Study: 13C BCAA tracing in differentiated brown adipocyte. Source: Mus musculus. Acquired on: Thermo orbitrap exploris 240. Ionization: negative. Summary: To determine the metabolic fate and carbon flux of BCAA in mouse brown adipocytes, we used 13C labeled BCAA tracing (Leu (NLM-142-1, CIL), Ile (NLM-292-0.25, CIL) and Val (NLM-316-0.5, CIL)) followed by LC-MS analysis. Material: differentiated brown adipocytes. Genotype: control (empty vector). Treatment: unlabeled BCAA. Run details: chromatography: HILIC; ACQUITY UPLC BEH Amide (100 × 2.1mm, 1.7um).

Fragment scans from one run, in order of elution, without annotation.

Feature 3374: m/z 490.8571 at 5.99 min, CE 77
m/z = 59.014; 156.991; 294.903
rel. int. = 999; 406; 55

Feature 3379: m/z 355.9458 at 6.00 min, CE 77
m/z = 59.014; 72.911; 79.033; 121.029
rel. int. = 999; 115; 88; 436

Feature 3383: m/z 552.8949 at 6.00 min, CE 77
m/z = 59.014; 104.085; 109.079; 132.982; 150.165; 156.991; 158.989; 212.905; 229.082; 280.291; 295.206; 402.098; 514.908; 521.013
rel. int. = 999; 132; 127; 181; 124; 492; 272; 133; 162; 154; 129; 130; 131; 131

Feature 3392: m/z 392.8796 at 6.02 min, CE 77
m/z = 59.014; 156.991; 236.861; 238.860
rel. int. = 999; 223; 31; 35

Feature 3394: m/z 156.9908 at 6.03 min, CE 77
m/z = 59.014
rel. int. = 999

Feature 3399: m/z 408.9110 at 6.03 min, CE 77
m/z = 59.014; 111.990; 151.171; 156.991; 164.141; 212.041; 239.790; 275.768; 344.195
rel. int. = 999; 34; 31; 370; 30; 27; 25; 25; 27

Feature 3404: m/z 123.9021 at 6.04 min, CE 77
m/z = 79.957; 94.030; 123.902
rel. int. = 16; 9; 999

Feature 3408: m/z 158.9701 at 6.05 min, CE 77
m/z = 59.014; 61.018; 114.920
rel. int. = 999; 51; 22

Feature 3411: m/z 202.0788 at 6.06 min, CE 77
m/z = 59.014; 61.988; 114.936; 176.133
rel. int. = 999; 426; 517; 208

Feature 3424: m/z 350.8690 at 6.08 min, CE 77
m/z = 59.014; 156.991
rel. int. = 999; 90

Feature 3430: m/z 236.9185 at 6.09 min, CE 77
m/z = 59.014; 59.985; 60.993; 72.970; 95.986; 98.949; 99.007; 99.926; 114.937; 116.929; 130.939
rel. int. = 999; 185; 24; 202; 69; 31; 56; 29; 22; 62; 124

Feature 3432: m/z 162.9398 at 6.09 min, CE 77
m/z = 45.993; 61.988; 68.026; 101.025; 118.993; 119.051
rel. int. = 22; 999; 59; 21; 645; 34

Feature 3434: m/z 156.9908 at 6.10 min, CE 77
m/z = 59.014
rel. int. = 999

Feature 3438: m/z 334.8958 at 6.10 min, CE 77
m/z = 59.014; 59.985; 72.970; 99.007; 130.939; 141.017; 156.991; 236.861; 236.919
rel. int. = 999; 59; 68; 61; 25; 51; 27; 373; 21

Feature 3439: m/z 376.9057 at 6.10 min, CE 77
m/z = 59.014; 61.988; 99.006; 141.017; 156.991; 180.952; 278.930
rel. int. = 999; 29; 26; 399; 83; 22; 21

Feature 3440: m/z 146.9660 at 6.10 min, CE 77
m/z = 45.993; 61.988; 103.957
rel. int. = 44; 999; 39

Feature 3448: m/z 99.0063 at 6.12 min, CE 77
m/z = 42.054; 52.907; 59.014; 71.014; 99.009
rel. int. = 32; 30; 999; 36; 124

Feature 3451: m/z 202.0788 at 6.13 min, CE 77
m/z = 54.005; 59.014; 61.988; 114.936
rel. int. = 122; 690; 999; 260

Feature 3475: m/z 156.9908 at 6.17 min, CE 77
m/z = 59.014
rel. int. = 999

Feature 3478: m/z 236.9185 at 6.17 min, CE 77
m/z = 59.014; 59.985; 61.988; 72.970; 77.037; 87.009; 99.006; 99.926; 113.985; 114.936; 116.928; 177.904
rel. int. = 999; 50; 27; 48; 21; 41; 104; 74; 21; 46; 313; 27

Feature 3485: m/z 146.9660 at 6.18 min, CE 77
m/z = 45.993; 61.988
rel. int. = 39; 999

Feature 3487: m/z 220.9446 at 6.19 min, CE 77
m/z = 56.996; 59.014; 59.985; 72.970; 99.006; 114.965; 178.985
rel. int. = 103; 999; 137; 26; 61; 27; 38

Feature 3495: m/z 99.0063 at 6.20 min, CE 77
m/z = 59.014; 71.014; 99.009
rel. int. = 999; 26; 22

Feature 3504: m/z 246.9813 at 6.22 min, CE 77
m/z = 59.014; 61.988; 141.017
rel. int. = 999; 30; 378

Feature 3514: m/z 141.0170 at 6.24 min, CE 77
m/z = 59.014
rel. int. = 999

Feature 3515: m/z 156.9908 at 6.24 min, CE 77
m/z = 59.014; 112.922
rel. int. = 999; 23

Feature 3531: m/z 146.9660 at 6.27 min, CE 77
m/z = 45.993; 61.988
rel. int. = 33; 999

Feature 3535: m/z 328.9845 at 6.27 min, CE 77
m/z = 59.014; 141.017; 164.978; 182.989; 246.981
rel. int. = 999; 778; 61; 40; 331

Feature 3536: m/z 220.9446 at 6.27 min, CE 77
m/z = 56.996; 59.014; 59.985; 99.006; 138.988; 178.983
rel. int. = 25; 999; 35; 73; 26; 40

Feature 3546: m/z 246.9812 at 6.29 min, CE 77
m/z = 59.014; 61.988; 123.032; 141.017; 182.989
rel. int. = 999; 28; 31; 502; 21
